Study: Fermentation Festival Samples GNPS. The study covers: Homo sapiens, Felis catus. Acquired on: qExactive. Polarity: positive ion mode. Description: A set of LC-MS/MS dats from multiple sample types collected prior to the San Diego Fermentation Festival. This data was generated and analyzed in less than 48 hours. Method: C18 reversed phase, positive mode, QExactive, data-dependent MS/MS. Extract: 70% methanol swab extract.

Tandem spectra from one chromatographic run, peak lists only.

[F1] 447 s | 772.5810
|mz|RA (%)|
|:-:|:-:|
|184.0730|100|
|603.5336|80|
|170.0573|47|
|265.2521|27|
|109.1013|27|
|135.1165|20|
|121.1012|18|
|149.1317|15|
|111.1168|13|
|123.1166|9|
|247.2417|9|
|163.1477|8|
|165.1638|7|
|107.0856|6|
|137.1327|6|
|124.9998|5|
|592.4879|5|
|151.1485|4|

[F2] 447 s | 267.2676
|mz|RA (%)|
|:-:|:-:|
|109.1012|100|
|123.1165|26|
|111.1171|15|
|137.1325|8|
|111.0807|6|
|151.0205|4|

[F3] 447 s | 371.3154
|mz|RA (%)|
|:-:|:-:|
|111.0442|100|
|101.0600|73|
|129.0545|49|
|285.0102|25|
|147.0654|17|
|109.1017|16|
|123.1173|9|
|268.2636|4|
|125.0963|4|

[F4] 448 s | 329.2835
|mz|RA (%)|
|:-:|:-:|
|175.1478|100|
|189.1634|92|
|109.1015|65|
|311.2722|62|
|121.1012|52|
|207.1741|52|
|133.1012|50|
|329.2821|45|
|119.0855|44|
|123.1167|41|
|107.0859|39|
|135.1164|38|
|163.1478|30|
|149.1323|29|
|161.1325|27|
|201.1635|27|
|147.1165|25|
|187.1481|21|
|215.1796|19|
|173.1325|18|
|105.0700|15|
|159.1163|14|

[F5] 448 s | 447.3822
|mz|RA (%)|
|:-:|:-:|
|429.3716|100|
|411.3612|93|
|393.3501|51|
|109.1014|27|
|135.1165|24|
|147.1166|20|
|159.1165|19|
|383.3659|19|
|149.1322|19|
|157.1009|18|
|121.1011|18|
|123.1168|17|
|107.0857|17|
|253.1946|15|
|111.1169|14|
|175.1114|14|
|133.1010|14|
|119.0857|13|
|161.1321|13|
|145.1008|12|
|163.1481|12|
|177.1638|11|

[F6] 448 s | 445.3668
|mz|RA (%)|
|:-:|:-:|
|287.1999|100|
|427.3561|92|
|409.3456|73|
|269.1895|61|
|109.1013|59|
|107.0857|54|
|145.1009|49|
|121.1012|47|
|255.1737|44|
|251.1789|43|
|273.1844|41|
|391.3349|40|
|147.1165|40|
|159.1165|38|
|123.1168|37|
|111.1169|37|
|381.3511|36|
|135.1166|35|
|133.1010|35|
|173.1323|31|
|199.1478|31|
|173.0958|30|

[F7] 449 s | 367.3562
|mz|RA (%)|
|:-:|:-:|
|121.1013|100|
|109.1014|92|
|135.1164|79|
|149.1319|76|
|163.1478|71|
|159.1160|69|
|107.0856|56|
|111.1170|53|
|145.1011|52|
|147.1161|52|
|123.1168|47|
|111.0805|43|
|133.1012|40|
|139.1115|38|
|105.0701|32|
|177.1633|30|
|137.1323|27|
|173.1320|25|
|153.1269|16|
|125.0962|15|
|161.1320|15|
|205.1943|14|

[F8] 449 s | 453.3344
|mz|RA (%)|
|:-:|:-:|
|453.3337|100|
|435.3245|63|
|407.3302|16|
|417.3139|13|
|109.1013|10|
|297.1846|9|
|121.1012|8|
|137.1323|8|
|189.1272|8|
|123.1169|8|
|135.1167|7|
|203.1427|6|
|229.1218|6|
|149.0960|6|
|393.3107|5|
|201.1273|5|
|119.0856|5|
|279.1737|5|
|133.1011|5|
|435.3765|5|
|107.0858|5|
|161.1321|5|

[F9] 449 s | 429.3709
|mz|RA (%)|
|:-:|:-:|
|429.3718|100|
|411.3617|67|
|393.3509|42|
|109.1014|26|
|159.1168|21|
|123.1168|20|
|121.1014|18|
|147.1165|18|
|175.1118|18|
|133.1012|16|
|111.1169|15|
|157.1011|15|
|317.0849|15|
|135.1167|14|
|107.0857|14|
|213.1636|13|
|105.0700|13|
|161.1320|13|
|185.1327|12|
|303.2676|12|
|173.1326|12|
|187.1484|11|

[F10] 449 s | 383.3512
|mz|RA (%)|
|:-:|:-:|
|109.1014|100|
|111.1170|58|
|123.1167|53|
|121.1012|40|
|161.1321|39|
|135.1166|38|
|147.1167|35|
|137.1326|28|
|149.1323|27|
|107.0857|26|
|133.1012|24|
|191.1064|23|
|175.1480|23|
|127.0754|22|
|119.0857|22|
|365.3190|20|
|105.0699|19|
|203.1792|17|
|189.1637|17|
|125.1327|17|
|159.1165|15|
|163.1478|15|

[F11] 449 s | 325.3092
|mz|RA (%)|
|:-:|:-:|
|135.1168|100|
|121.1012|84|
|149.1324|59|
|109.1013|48|
|275.2728|42|
|111.1171|41|
|107.0858|40|
|123.1169|36|
|163.1482|35|
|177.1639|27|
|293.2835|22|
|111.0807|22|
|139.1112|20|
|307.1894|16|
|125.0965|16|
|125.1322|14|
|284.2940|12|
|137.1322|12|
|191.1789|8|
|157.1010|7|
|153.1273|7|
|187.1476|7|

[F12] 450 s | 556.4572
|mz|RA (%)|
|:-:|:-:|
|293.2101|100|
|538.4454|78|
|138.0914|39|
|151.1114|28|
|156.1014|28|
|223.1333|26|
|227.1275|26|
|275.2000|25|
|163.1113|25|
|313.2735|21|
|139.0757|12|
|158.0811|11|
|177.1278|11|
|140.0701|11|
|121.1015|10|
|109.1011|9|
|165.0903|8|
|105.0702|8|
|200.1283|8|
|520.4320|8|
|123.0803|7|
|107.0853|7|

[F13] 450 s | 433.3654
|mz|RA (%)|
|:-:|:-:|
|415.3560|100|
|121.0648|48|
|397.3449|48|
|353.3022|36|
|339.3031|28|
|161.0957|23|
|107.0857|22|
|355.3353|21|
|379.3348|21|
|173.1326|21|
|109.1014|20|
|357.3131|20|
|121.1011|16|
|135.1168|16|
|369.3521|16|
|133.1011|15|
|111.1169|14|
|147.1166|14|
|145.1010|13|
|149.1324|13|
|199.1479|12|
|159.1164|12|

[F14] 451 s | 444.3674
|mz|RA (%)|
|:-:|:-:|
|125.0597|100|
|143.0701|65|
|109.1014|15|
|123.1169|9|
|115.0754|9|
|267.2677|7|
|111.1169|7|
|137.1324|4|

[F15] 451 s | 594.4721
|mz|RA (%)|
|:-:|:-:|
|397.3821|100|
|147.1166|34|
|161.1323|31|
|135.1166|24|
|109.1013|17|
|149.1323|17|
|175.1481|16|
|243.2098|15|
|203.1790|14|
|215.1793|14|
|121.1012|13|
|189.1636|11|
|257.2259|10|
|123.1168|9|
|287.2724|8|
|133.1010|8|
|107.0858|7|
|111.1169|7|
|137.1326|7|
|315.3056|7|
|229.1949|7|
|217.1942|6|

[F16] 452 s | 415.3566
|mz|RA (%)|
|:-:|:-:|
|415.3560|100|
|397.3456|26|
|379.3350|13|
|175.1114|9|
|159.1165|5|
|109.1013|5|
|157.1008|4|
|123.1167|3|
|253.1944|3|
|147.1165|3|
|135.1166|3|
|121.1012|3|
|145.1009|3|
|271.2050|3|
|107.0857|3|
|149.1321|3|
|229.1584|3|
|173.1322|3|
|163.1113|3|
|133.1011|3|
|177.1269|2|
|137.1322|2|

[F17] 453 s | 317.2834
|mz|RA (%)|
|:-:|:-:|
|299.2727|100|
|317.2833|99|
|149.1323|55|
|109.1014|49|
|217.1946|49|
|159.1165|43|
|163.1477|41|
|135.1167|35|
|123.1169|34|
|147.1164|33|
|189.1635|32|
|121.1011|30|
|173.1322|29|
|215.1795|27|
|161.1323|26|
|107.0855|26|
|191.1790|25|
|175.1479|24|
|203.1790|23|
|243.2105|22|
|137.1321|22|
|133.1011|21|

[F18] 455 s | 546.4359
|mz|RA (%)|
|:-:|:-:|
|227.1274|100|
|189.1118|52|
|341.3042|51|
|511.3982|42|
|245.1379|40|
|125.0961|38|
|171.1013|17|
|109.1014|7|
|107.0857|6|
|135.0803|5|
|153.0908|5|
|143.1064|4|

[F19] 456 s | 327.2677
|mz|RA (%)|
|:-:|:-:|
|327.2678|100|
|121.1012|84|
|109.1013|75|
|107.0858|55|
|175.1476|46|
|133.1011|43|
|205.1581|41|
|159.1166|36|
|241.1940|33|
|119.0854|32|
|201.1640|31|
|123.1167|28|
|161.1322|25|
|147.1166|25|
|135.1166|25|
|219.1734|25|
|309.2563|23|
|145.1008|23|
|187.1481|22|
|189.1635|22|
|163.1118|21|
|173.1329|20|

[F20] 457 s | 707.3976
|mz|RA (%)|
|:-:|:-:|
|707.3939|100|
|651.3341|49|
|577.2609|33|
|505.2748|12|
|595.2731|10|
|521.1991|9|
|605.3264|5|
|475.1904|4|
|477.2074|4|
|607.3437|3|
|533.2725|2|
|633.3274|2|
|322.2420|2|

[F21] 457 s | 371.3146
|mz|RA (%)|
|:-:|:-:|
|129.0546|100|
|111.0442|88|
|101.0600|54|
|147.0649|37|

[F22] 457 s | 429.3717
|mz|RA (%)|
|:-:|:-:|
|429.3717|100|
|411.3622|68|
|393.3508|45|
|109.1013|19|
|159.1166|17|
|107.0857|15|
|135.1166|14|
|253.1950|14|
|147.1167|14|
|133.1010|14|
|271.2054|13|
|157.1009|13|
|121.1012|12|
|175.1120|12|
|149.1324|12|
|123.1168|12|
|239.1790|12|
|145.1009|11|
|111.1170|11|
|211.1476|10|
|199.1481|10|
|173.1322|10|

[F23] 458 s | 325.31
|mz|RA (%)|
|:-:|:-:|
|149.1323|100|
|135.1167|91|
|163.1478|80|
|153.1272|78|
|139.1115|75|
|125.0960|66|
|121.1012|63|
|109.1013|62|
|107.0857|58|
|177.1635|50|
|111.0806|45|
|115.0755|44|
|167.1429|41|
|181.1584|36|
|111.1171|35|
|123.1168|34|
|129.0907|29|
|191.1791|29|
|205.1949|21|
|289.2881|17|
|137.1322|17|
|195.1739|17|

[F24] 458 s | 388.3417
|mz|RA (%)|
|:-:|:-:|
|129.0546|100|
|111.0442|62|
|147.0649|45|
|101.0600|34|

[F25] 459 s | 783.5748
|mz|RA (%)|
|:-:|:-:|
|393.2967|100|
|413.2653|48|
|301.1401|11|
|281.1717|4|

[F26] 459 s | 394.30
|mz|RA (%)|
|:-:|:-:|
|394.3006|100|
|151.0281|49|
|150.0265|44|
|149.0231|36|
|152.0309|20|
|282.1737|7|
|281.1708|5|
|169.0386|4|
|157.1011|4|
|158.1044|3|

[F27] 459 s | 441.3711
|mz|RA (%)|
|:-:|:-:|
|423.3622|100|
|109.1014|75|
|405.3506|59|
|135.1167|59|
|107.0857|55|
|441.3696|54|
|121.1012|48|
|201.1636|44|
|231.2102|43|
|149.1322|41|
|123.1169|39|
|147.1167|34|
|175.1479|34|
|191.1791|33|
|133.1011|33|
|161.1323|32|
|119.0856|31|
|163.1478|28|
|137.1323|28|
|269.2259|27|
|111.1169|27|
|177.1635|25|

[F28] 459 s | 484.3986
|mz|RA (%)|
|:-:|:-:|
|193.1220|100|
|175.1114|96|
|133.1010|76|
|101.0600|58|
|113.0598|51|
|211.1326|48|
|147.1166|31|
|129.0546|24|
|151.1115|21|
|165.1271|20|
|157.1009|19|
|105.0702|16|
|119.0855|12|
|125.0599|8|
|107.0858|7|
|447.3453|6|
|149.0958|5|
|109.1013|4|
|111.0807|4|

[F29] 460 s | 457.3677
|mz|RA (%)|
|:-:|:-:|
|423.3615|100|
|109.1013|79|
|405.3506|75|
|121.1012|64|
|311.2725|58|
|107.0858|50|
|161.1322|41|
|135.1167|40|
|175.1478|39|
|133.1011|39|
|123.1169|36|
|119.0856|35|
|189.1633|27|
|173.1322|25|
|147.1166|25|
|177.1632|24|
|201.1639|24|
|149.1323|24|
|267.2103|24|
|159.1166|24|
|297.2570|22|
|457.3675|22|

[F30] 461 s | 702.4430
|mz|RA (%)|
|:-:|:-:|
|295.0078|100|
|249.0025|55|
|223.0233|52|
|267.0130|44|
|313.0184|35|
|221.0076|13|
|251.0181|8|
|177.0176|8|
|205.0131|7|
|323.0754|6|
|227.1270|5|
|276.9979|5|
|241.1426|5|
|411.2383|5|
|189.1121|4|

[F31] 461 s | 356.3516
|mz|RA (%)|
|:-:|:-:|
|111.1169|100|
|109.1014|77|
|135.1167|71|
|121.1013|61|
|338.3413|58|
|114.0915|54|
|149.1323|53|
|100.0759|49|
|111.0806|45|
|107.0857|43|
|123.1167|38|
|356.3508|35|
|125.0961|31|
|303.3032|29|
|321.3149|29|
|163.1476|26|
|125.1323|23|
|128.1069|22|
|142.1223|17|
|139.1116|16|
|177.1636|10|
|153.1275|9|

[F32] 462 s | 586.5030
|mz|RA (%)|
|:-:|:-:|
|277.2155|100|
|295.2261|40|
|109.1013|26|
|161.1322|21|
|125.0960|21|
|135.1166|21|
|151.1115|20|
|249.2207|18|
|133.1010|17|
|189.1117|17|
|121.1012|16|
|179.1430|15|
|137.0961|15|
|259.2052|15|
|107.0857|15|
|241.1951|14|
|147.1164|13|
|123.1166|12|
|149.1319|12|
|119.0856|12|
|139.1113|11|
|181.1220|11|

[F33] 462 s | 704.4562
|mz|RA (%)|
|:-:|:-:|
|297.0235|100|
|315.0341|27|
|225.0390|22|
|251.0184|8|
|269.0288|7|
|179.0332|5|
|207.0283|4|

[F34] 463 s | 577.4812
|mz|RA (%)|
|:-:|:-:|
|109.1013|100|
|121.1012|87|
|183.1372|60|
|277.2161|60|
|135.1169|60|
|133.1012|49|
|149.1322|44|
|137.0960|43|
|107.0858|43|
|119.0855|39|
|151.1117|38|
|147.1166|38|
|279.2320|37|
|161.1319|34|
|169.1224|33|
|295.2273|31|
|125.0959|31|
|123.1167|31|
|249.2208|28|
|163.1478|27|
|251.2364|27|
|137.1322|26|

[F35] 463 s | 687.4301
|mz|RA (%)|
|:-:|:-:|
|297.0234|100|
|225.0389|37|
|315.0340|19|
|251.0179|13|
|269.0287|12|
|179.0336|11|
|207.0284|9|
|223.0235|5|

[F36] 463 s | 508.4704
|mz|RA (%)|
|:-:|:-:|
|280.2628|100|
|262.2521|24|
|308.2941|24|
|298.2729|21|
|263.2366|19|
|467.3486|13|
|109.1014|11|
|490.4599|8|
|252.2310|7|
|121.1012|6|
|107.0858|6|
|228.2315|6|
|252.2687|6|
|123.1165|5|
|268.2640|5|

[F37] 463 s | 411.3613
|mz|RA (%)|
|:-:|:-:|
|411.3630|100|
|393.3512|90|
|157.1009|33|
|159.1164|21|
|109.1014|20|
|253.1947|18|
|211.1476|15|
|225.1633|14|
|199.1479|13|
|135.1165|12|
|197.1330|12|
|123.1170|12|
|185.1324|12|
|171.1165|12|
|145.1010|11|
|149.1323|11|
|213.1634|11|
|133.1012|11|
|229.1584|11|
|111.1172|11|
|107.0859|11|
|239.1795|10|

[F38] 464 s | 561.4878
|mz|RA (%)|
|:-:|:-:|
|109.1014|100|
|147.1165|71|
|121.1011|65|
|133.1009|64|
|107.0853|63|
|123.1169|60|
|111.1169|59|
|119.0855|57|
|135.1168|57|
|161.1324|53|
|149.1324|43|
|175.1480|37|
|125.0964|36|
|105.0699|33|
|245.2258|33|
|163.1477|19|
|189.1632|17|
|263.2364|15|
|123.0805|15|
|203.1795|14|
|111.0805|13|
|151.1114|13|

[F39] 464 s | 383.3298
|mz|RA (%)|
|:-:|:-:|
|383.3298|100|
|109.1013|35|
|119.0856|14|
|161.1322|13|
|147.1161|12|
|135.1165|12|
|365.3202|11|
|107.0856|11|
|123.1168|11|
|245.1889|11|
|121.1013|11|
|243.1726|9|
|259.2054|9|
|137.1322|9|
|149.1322|8|
|161.0959|8|
|203.1792|5|
|105.0704|5|
|145.1009|5|
|133.1009|4|
|175.1479|4|
|163.1482|4|

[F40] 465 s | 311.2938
|mz|RA (%)|
|:-:|:-:|
|135.1167|100|
|121.1012|92|
|149.1323|78|
|109.1013|70|
|107.0857|60|
|163.1478|55|
|275.2726|46|
|125.0962|42|
|139.1115|35|
|177.1631|34|
|111.1171|31|
|209.1172|30|
|111.0808|28|
|123.1166|28|
|153.1271|27|
|237.1116|24|
|191.1794|18|
|167.1428|18|
|205.1952|16|
|181.1582|13|
|115.0754|12|
|137.1322|12|

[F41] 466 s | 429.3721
|mz|RA (%)|
|:-:|:-:|
|429.3718|100|
|411.3611|25|
|393.3506|13|
|175.1114|10|
|159.1165|6|
|109.1013|5|
|253.1943|4|
|157.1008|4|
|135.1166|4|
|147.1164|3|
|123.1168|3|
|107.0857|3|
|271.2051|3|
|121.1012|3|
|229.1581|3|
|173.1321|3|
|163.1477|3|
|163.1113|3|
|133.1009|3|
|145.1009|3|
|149.1322|3|
|111.1169|2|

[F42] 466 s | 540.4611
|mz|RA (%)|
|:-:|:-:|
|138.0911|100|
|156.1017|74|
|522.4505|53|
|540.4631|33|
|174.1122|27|
|126.0913|22|
|139.0752|18|
|121.0648|11|
|120.0808|10|
|110.0966|10|
|504.4404|7|
|111.0805|6|

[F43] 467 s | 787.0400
|mz|RA (%)|
|:-:|:-:|
|787.0388|100|
|184.0731|3|
|260.2381|1|
|278.2483|1|
|123.1164|1|
|177.1544|1|
|713.8516|1|
|183.1778|1|

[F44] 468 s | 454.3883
|mz|RA (%)|
|:-:|:-:|
|436.3776|100|
|406.3672|14|
|196.1328|14|
|418.3668|11|
|155.1064|9|
|154.1223|6|

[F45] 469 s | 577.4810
|mz|RA (%)|
|:-:|:-:|
|109.1013|100|
|121.1012|99|
|135.1168|84|
|107.0859|66|
|149.1324|52|
|233.2266|52|
|123.1169|47|
|133.1009|41|
|153.1270|41|
|147.1167|39|
|161.1324|39|
|277.2153|36|
|149.0955|36|
|167.1424|34|
|119.0855|32|
|163.1477|30|
|165.1275|27|
|279.2308|27|
|183.1382|26|
|125.0958|26|
|111.0807|25|
|261.2211|24|

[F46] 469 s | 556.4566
|mz|RA (%)|
|:-:|:-:|
|154.0860|100|
|172.0966|59|
|142.0860|32|
|538.4459|25|
|137.0597|24|
|136.0754|21|
|190.1071|19|
|556.4564|15|
|155.0701|10|
|111.0804|8|
|520.4347|8|
|108.0810|7|
|124.0759|6|
|109.0649|6|
|153.0910|4|

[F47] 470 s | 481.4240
|mz|RA (%)|
|:-:|:-:|
|109.1014|100|
|133.1010|47|
|123.1168|45|
|107.0857|42|
|151.1117|38|
|463.4130|35|
|147.1161|35|
|111.1168|34|
|119.0856|32|
|121.1013|27|
|161.1320|26|
|163.1475|25|
|149.1322|24|
|135.1167|23|
|445.4034|23|
|167.1428|23|
|179.1065|21|
|245.2262|21|
|105.0703|21|
|125.0964|20|
|463.3548|19|
|133.0857|18|

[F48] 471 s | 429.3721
|mz|RA (%)|
|:-:|:-:|
|429.3719|100|
|411.3612|26|
|393.3513|17|
|175.1114|11|
|109.1014|7|
|159.1164|7|
|135.1167|6|
|123.1167|6|
|253.1949|5|
|157.1012|5|
|147.1163|5|
|121.1012|5|
|107.0857|4|
|145.1008|4|
|133.1009|4|
|271.2057|4|
|111.1171|4|
|163.1111|4|
|149.1320|4|
|163.1476|4|
|187.1473|3|
|161.1323|3|

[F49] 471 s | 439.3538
|mz|RA (%)|
|:-:|:-:|
|439.3557|100|
|109.1014|95|
|109.0650|43|
|121.1012|42|
|107.0858|39|
|133.1013|39|
|123.1167|39|
|147.1166|36|
|421.3477|35|
|135.1167|34|
|149.1323|30|
|119.0856|29|
|173.1322|23|
|175.1481|22|
|159.1165|21|
|145.1013|21|
|111.1172|20|
|151.1113|17|
|137.0958|17|
|191.1790|16|
|163.1479|16|
|201.1636|16|

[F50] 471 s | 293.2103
|mz|RA (%)|
|:-:|:-:|
|151.1116|100|
|293.2106|14|
|177.1272|12|
|163.1115|10|
|223.1325|8|
|275.1999|8|
|149.0233|7|
|149.0959|6|
|159.1168|5|
|165.1271|5|

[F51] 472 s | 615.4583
|mz|RA (%)|
|:-:|:-:|
|615.4612|100|
|319.2236|86|
|427.3557|39|
|409.3452|20|
|411.3642|11|
|109.1018|7|
|331.1529|6|

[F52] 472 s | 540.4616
|mz|RA (%)|
|:-:|:-:|
|138.0912|100|
|156.1017|74|
|522.4509|52|
|540.4635|35|
|174.1122|30|
|126.0913|21|
|139.0751|18|
|110.0966|10|
|121.0649|9|
|120.0810|9|
|504.4392|8|

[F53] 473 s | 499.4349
|mz|RA (%)|
|:-:|:-:|
|245.2258|100|
|109.1013|91|
|111.1170|72|
|133.1011|69|
|147.1165|64|
|161.1322|64|
|263.2363|59|
|123.1169|58|
|141.1272|50|
|121.1012|46|
|175.1478|46|
|119.0856|45|
|107.0858|39|
|163.1479|38|
|135.1166|36|
|149.1323|36|
|165.1270|34|
|179.1429|31|
|189.1635|30|
|155.1429|30|
|151.1118|29|
|137.1323|28|

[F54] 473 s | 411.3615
|mz|RA (%)|
|:-:|:-:|
|411.3616|100|
|393.3510|50|
|109.1014|28|
|159.1166|28|
|157.1011|24|
|175.1116|23|
|147.1166|20|
|135.1168|18|
|145.1010|18|
|123.1169|18|
|111.1169|16|
|253.1947|15|
|161.1322|14|
|121.1013|14|
|133.1012|14|
|149.1324|13|
|173.1324|13|
|107.0858|11|
|105.0701|11|
|163.1476|11|
|185.1321|10|
|239.1790|9|

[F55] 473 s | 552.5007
|mz|RA (%)|
|:-:|:-:|
|280.2629|100|
|262.2525|36|
|263.2365|28|
|298.2736|13|
|109.1015|8|
|109.0651|7|
|121.1012|6|
|268.2616|5|
|266.2469|5|
|252.2671|4|
|135.1170|4|
|123.1168|4|
|119.0857|4|

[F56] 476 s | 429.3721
|mz|RA (%)|
|:-:|:-:|
|411.3613|100|
|393.3509|72|
|429.3718|44|
|127.0753|43|
|157.1010|32|
|109.1015|28|
|159.1167|27|
|175.1115|21|
|253.1944|21|
|133.1010|20|
|147.1166|20|
|145.1009|20|
|123.1168|19|
|135.1167|18|
|229.1582|16|
|128.0786|16|
|211.1477|15|
|149.1322|15|
|121.1012|14|
|239.1787|13|
|173.1322|13|
|107.0858|13|

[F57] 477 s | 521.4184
|mz|RA (%)|
|:-:|:-:|
|521.4191|100|
|321.2390|33|
|171.1379|6|
|172.1418|4|
|320.2277|3|

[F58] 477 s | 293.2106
|mz|RA (%)|
|:-:|:-:|
|149.0231|100|
|151.1115|20|
|293.2099|12|
|223.1323|11|
|163.1114|11|
|275.2007|8|
|149.0961|8|
|177.1276|5|

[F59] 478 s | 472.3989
|mz|RA (%)|
|:-:|:-:|
|125.0597|100|
|143.0701|63|
|109.1015|13|
|111.1170|10|
|123.1170|9|
|115.0755|8|
|137.1320|5|
|113.0599|4|
|295.2990|4|

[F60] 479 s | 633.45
|mz|RA (%)|
|:-:|:-:|
|633.4456|100|
|211.0936|46|
|445.3431|16|
|321.2392|2|

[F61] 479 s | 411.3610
|mz|RA (%)|
|:-:|:-:|
|411.3616|100|
|393.3517|24|
|109.1013|15|
|157.1010|14|
|159.1166|13|
|123.1170|11|
|135.1166|9|
|147.1167|9|
|109.0651|9|
|121.1012|9|
|175.1116|8|
|161.1322|8|
|111.1168|8|
|145.1010|7|
|107.0856|7|
|133.1010|7|
|119.0854|7|
|149.1320|6|
|137.1322|6|
|185.1322|6|
|127.0753|6|
|171.1167|6|

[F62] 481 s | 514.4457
|mz|RA (%)|
|:-:|:-:|
|233.2260|100|
|101.0600|53|
|135.1167|53|
|159.1166|51|
|149.1323|48|
|195.1378|46|
|121.1012|43|
|261.2207|40|
|243.2101|34|
|279.2314|34|
|151.1114|27|
|107.0859|25|
|177.1272|25|
|109.1014|21|
|167.1428|17|
|133.1010|17|
|137.1324|16|
|151.1479|14|
|123.1171|13|
|113.0600|10|
|121.0648|9|
|163.1476|8|

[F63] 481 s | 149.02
|mz|RA (%)|
|:-:|:-:|
|149.0232|100|
|121.0285|16|
|105.0337|9|
|111.0443|1|
|107.0857|1|
